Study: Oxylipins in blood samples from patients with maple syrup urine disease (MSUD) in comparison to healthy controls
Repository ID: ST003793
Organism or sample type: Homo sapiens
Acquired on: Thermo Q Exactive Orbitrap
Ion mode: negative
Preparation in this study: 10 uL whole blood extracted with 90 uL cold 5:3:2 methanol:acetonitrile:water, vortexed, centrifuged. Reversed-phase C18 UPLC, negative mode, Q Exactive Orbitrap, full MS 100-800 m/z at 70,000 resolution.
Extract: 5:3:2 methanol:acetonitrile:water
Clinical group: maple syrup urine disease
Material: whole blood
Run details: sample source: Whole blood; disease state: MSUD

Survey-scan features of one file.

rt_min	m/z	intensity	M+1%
3.42	492.274	4.6e4	-
3.42	587.308	4.6e4	-
3.43	255.631	4.3e5	28
3.43	160.975	2.0e5	-
3.44	446.173	1.0e5	-
3.44	437.291	6.5e4	-
3.44	391.286	4.6e4	-
3.45	283.109	1.3e5	18
3.45	116.924	3.9e4	-
3.45	471.128	1.6e5	27
3.45	299.187	4.1e4	-
3.46	449.150	3.5e5	20
3.46	511.255	5.2e4	-
3.46	131.983	3.9e4	-
3.47	285.126	6.6e4	-
3.47	183.138	4.0e4	-
3.47	187.133	1.8e5	-
3.48	160.975	2.0e5	-
3.48	188.884	1.2e5	-
3.48	165.018	4.1e4	-
3.48	209.118	4.2e4	-
3.49	270.208	3.0e5	18
3.49	311.223	1.4e5	-
3.49	556.326	1.1e5	25
3.49	265.144	6.5e4	-
3.50	165.091	1.9e5	-
3.50	191.107	1.0e5	-
3.50	352.222	4.3e4	-
3.51	625.231	8.8e4	-
3.51	295.228	3.8e4	-
3.52	297.125	1.3e5	-
3.52	325.120	7.0e4	-
3.52	155.886	4.2e4	-
3.52	343.130	3.9e4	-
3.52	321.147	9.0e4	-
3.54	498.290	3.7e5	30
3.54	309.207	1.4e5	-
3.54	303.669	1.0e5	49
3.54	608.345	7.5e4	40
3.54	329.197	7.2e4	-
3.54	425.201	5.7e4	-
3.54	625.360	5.3e4	-
3.54	160.975	1.8e5	-
3.54	491.193	5.3e4	-
3.54	223.134	5.0e4	-
3.56	459.203	1.7e5	30
3.56	211.134	1.3e5	-
3.57	229.181	5.8e4	-
3.59	160.975	1.7e5	-
3.59	176.858	4.4e4	-
3.60	325.120	8.2e4	-
3.60	267.160	7.4e4	-
3.60	177.859	6.4e4	-
3.60	234.064	1.2e5	33
3.61	601.324	1.3e5	28
3.61	492.274	4.5e4	-
3.62	353.234	1.3e5	23
3.62	594.225	7.9e4	-
3.62	357.265	5.6e4	-
3.62	567.318	4.5e4	-
3.62	180.859	1.0e5	-
3.62	515.122	9.8e4	-
3.63	505.208	7.8e4	-
3.64	195.138	2.1e5	17
3.64	283.109	1.3e5	-
3.64	309.207	1.0e5	-
3.64	212.849	4.7e4	49
3.65	199.170	8.5e4	-
3.65	321.147	1.1e5	-
3.65	178.858	6.5e4	-
3.65	174.860	5.6e4	-
3.66	349.202	4.9e4	-
3.66	627.247	4.6e4	-
3.66	388.271	3.9e4	-
3.67	301.121	8.8e4	-
3.67	329.197	6.8e4	-
3.67	625.360	4.0e4	-
3.68	257.176	2.6e5	15
3.68	183.138	1.0e5	-
3.68	307.192	4.6e4	-
3.69	343.213	8.6e4	-
3.69	249.153	5.6e4	-
3.69	407.281	4.4e4	-
3.69	516.295	1.1e5	30
3.69	283.145	6.8e4	-
3.69	567.318	4.9e4	-
3.70	511.234	1.4e5	29
3.70	346.178	1.3e5	-
3.70	300.201	4.8e4	-
3.71	328.168	3.9e4	-
3.71	351.218	2.5e5	21
3.71	469.365	7.4e4	-
3.72	578.310	9.0e4	-
3.72	429.250	5.4e4	-
3.73	211.134	3.6e5	12
3.73	236.105	1.8e5	-
3.73	449.174	1.7e5	24
3.73	221.154	1.4e5	-
3.73	361.164	1.3e5	19
3.73	279.121	5.4e4	-
